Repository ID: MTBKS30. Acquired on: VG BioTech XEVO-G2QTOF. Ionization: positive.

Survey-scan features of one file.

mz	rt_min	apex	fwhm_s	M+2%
295.231	6.14	1.2e2	2	-
509.168	6.14	1.5e2	1	-
498.236	6.14	1.4e2	2	-
139.986	6.15	2.3e2	3	-
130.050	6.15	1.4e2	3	-
539.199	6.15	1.4e2	3	-
554.173	6.15	1.3e2	1	-
171.148	6.15	1.6e2	3	-
147.933	6.15	1.6e2	2	-
169.978	6.15	3.6e2	4	-
628.258	6.15	2.2e2	2	-
498.214	6.16	2.0e2	0	-
527.191	6.16	1.2e2	2	-
143.040	6.16	2.6e2	2	-
224.164	6.16	2.1e2	1	-
169.125	6.16	1.3e2	3	-
546.258	6.16	1.2e2	2	-
560.290	6.17	4.1e2	4	-
213.146	6.17	2.1e2	3	-
188.957	6.17	1.9e2	2	-
453.257	6.17	2.5e2	2	-
130.011	6.17	1.9e2	2	-
183.139	6.17	1.7e2	1	-
466.232	6.17	1.3e2	2	-
516.226	6.17	1.2e2	1	-
616.310	6.17	1.1e2	1	-
130.965	6.17	2.5e2	3	-
225.185	6.17	1.2e2	2	-
186.956	6.18	2.4e2	3	-
449.102	6.18	1.8e2	2	-
199.030	6.18	1.3e2	8	-
515.222	6.18	3.4e2	2	-
516.235	6.18	1.6e2	3	-
171.991	6.18	1.4e2	2	-
190.957	6.18	1.2e2	3	-
141.958	6.18	1.1e2	2	-
223.992	6.18	1.3e2	1	-
154.991	6.18	1.2e2	2	-
133.101	6.18	1.1e2	2	-
634.300	6.19	4.1e2	3	-
515.231	6.19	3.3e2	2	-
224.163	6.19	2.2e2	1	-
185.152	6.19	1.2e2	3	-
560.282	6.19	3.8e2	2	-
493.189	6.19	1.8e2	2	-
500.250	6.19	1.3e2	2	-
467.243	6.20	3.1e2	1	-
609.169	6.20	3.0e2	3	-
553.190	6.20	2.7e2	2	-
295.225	6.20	2.0e2	2	-
171.137	6.20	1.5e2	3	-
153.128	6.20	3.3e2	1	-
467.237	6.20	3.2e2	3	-
128.949	6.20	2.1e2	2	-
532.261	6.20	3.0e2	1	-
466.225	6.20	2.8e2	2	-
186.952	6.20	1.6e2	2	-
169.083	6.20	1.4e2	2	-
127.036	6.20	1.3e2	4	-
441.302	6.21	2.6e2	2	-
559.220	6.21	1.7e2	2	-
639.182	6.21	3.0e2	3	-
521.196	6.21	2.9e2	1	-
493.199	6.21	2.0e2	1	-
147.929	6.21	1.6e2	5	-
529.301	6.21	1.2e2	2	-
130.006	6.22	4.0e2	7	-
493.184	6.22	3.4e2	1	-
500.265	6.22	2.5e2	3	-
111.520	6.22	2.0e2	1	-
537.249	6.22	1.8e2	3	-
109.102	6.22	1.7e2	2	-
441.298	6.22	2.3e2	1	-
143.038	6.22	1.9e2	4	-
851.410	6.22	1.3e2	1	-
541.204	6.22	4.2e2	2	-
130.967	6.22	3.2e2	2	-
567.161	6.22	2.6e2	2	-
186.957	6.22	2.5e2	1	-
493.175	6.22	2.1e2	2	-
523.200	6.22	2.1e2	2	-
689.349	6.23	1.3e2	4	-
112.519	6.23	1.3e2	2	-
295.225	6.23	2.0e2	2	-
527.191	6.23	1.8e2	1	-
169.120	6.23	2.2e2	1	-
609.179	6.23	1.7e2	1	-
186.980	6.23	1.4e2	2	-
483.207	6.23	1.3e2	4	-
102.012	6.24	2.2e2	4	-
149.930	6.24	1.8e2	1	-
133.102	6.24	1.5e2	1	-
224.161	6.24	2.8e2	4	-
541.222	6.24	1.7e2	4	-
419.221	6.24	1.4e2	2	-
689.363	6.24	1.3e2	3	-
251.139	6.24	1.2e2	2	-
639.170	6.24	2.8e2	3	-
90.505	6.24	1.6e2	5	-
441.289	6.24	1.5e2	1	-
111.520	6.25	2.2e2	1	-
169.978	6.25	2.8e2	3	-
602.284	6.25	1.6e2	3	-
449.110	6.28	1.7e2	3	-
128.947	6.28	1.6e2	2	-
112.516	6.28	1.3e2	4	-
483.244	6.28	2.4e2	4	-
139.987	6.28	1.9e2	4	-
154.990	6.28	1.8e2	3	-
481.225	6.28	1.4e2	4	-
616.286	6.28	1.4e2	3	-
690.368	6.28	1.2e2	3	-
227.165	6.29	1.3e2	4	-
169.086	6.29	1.3e2	1	-
102.033	6.29	1.2e2	9	-
537.198	6.30	2.3e2	2	-
745.320	6.30	1.5e2	2	-
623.196	6.30	1.3e2	2	-
746.328	6.30	1.1e2	1	-
186.959	6.30	1.2e2	3	-
169.974	6.31	2.0e2	6	-
110.020	6.31	3.0e2	5	-
171.992	6.31	1.4e2	3	-
570.228	6.32	2.3e2	2	-
424.293	6.32	1.9e2	3	-
139.990	6.32	1.9e2	4	-
190.957	6.32	1.2e2	1	-
186.980	6.32	1.1e2	4	-
130.007	6.33	3.1e2	11	-
573.250	6.34	2.5e2	3	-
1075.364	6.34	1.6e2	2	-
405.280	6.34	1.4e2	4	-
219.172	6.35	3.6e2	4	-
303.568	6.35	2.3e2	4	-
1092.345	6.35	2.0e2	3	-
570.244	6.35	1.9e2	2	-
186.959	6.35	1.3e2	2	-
90.506	6.36	1.9e2	6	-
121.102	6.36	1.9e2	2	-
139.984	6.36	1.4e2	2	-
171.149	6.36	1.3e2	9	-
224.168	6.37	1.9e2	4	-
523.202	6.37	1.4e2	3	-
219.178	6.37	1.4e2	2	-
529.186	6.38	1.3e2	2	-
295.220	6.38	1.3e2	4	-
89.504	6.39	1.1e2	3	-
572.245	6.39	2.0e2	2	-
293.209	6.39	1.5e2	2	-
538.189	6.39	1.4e2	1	-
537.195	6.40	3.8e2	3	-
186.957	6.40	1.5e2	3	-
133.101	6.40	1.5e2	1	-
142.119	6.40	1.2e2	2	-
188.959	6.40	1.1e2	6	-
481.222	6.40	3.4e2	4	-
184.985	6.40	2.6e2	5	-
707.355	6.40	2.0e2	1	-
459.316	6.40	1.8e2	2	-
483.199	6.40	1.7e2	1	-
113.018	6.40	1.2e2	12	-
529.205	6.40	3.3e2	1	-
128.950	6.40	2.0e2	3	-
169.123	6.40	1.9e2	2	-
102.012	6.40	1.9e2	4	-
130.051	6.40	1.4e2	3	-
459.301	6.40	1.4e2	2	-
123.115	6.40	1.1e2	3	-
511.192	6.41	4.3e2	4	-
544.291	6.41	4.2e2	3	-
481.228	6.41	3.1e2	2	-
566.202	6.41	1.9e2	1	-
199.990	6.41	1.5e2	4	-
465.219	6.41	1.2e2	1	-
517.264	6.41	1.2e2	3	-
537.186	6.41	3.4e2	4	-
165.981	6.41	1.6e2	3	-
149.929	6.41	1.5e2	4	-
544.284	6.41	2.6e2	5	-
295.226	6.41	2.5e2	3	-
90.505	6.41	2.4e2	3	-
153.131	6.41	1.7e2	4	-
102.015	6.41	1.4e2	3	-
113.018	6.41	1.2e2	12	-
355.098	6.41	1.2e2	4	-
634.295	6.44	2.0e2	3	-
171.992	6.44	1.6e2	3	-
169.976	6.44	2.9e2	3	-
710.244	6.44	1.9e2	3	-
532.257	6.44	1.8e2	1	-
453.259	6.44	1.3e2	1	-
689.320	6.44	1.2e2	3	-
594.258	6.44	4.0e2	1	-
672.288	6.45	1.8e2	1	-
515.243	6.45	1.4e2	1	-
674.217	6.45	2.1e2	3	-
674.243	6.45	1.4e2	4	-
153.126	6.45	2.9e2	13	-
515.223	6.45	2.2e2	2	-
143.039	6.45	2.0e2	7	-
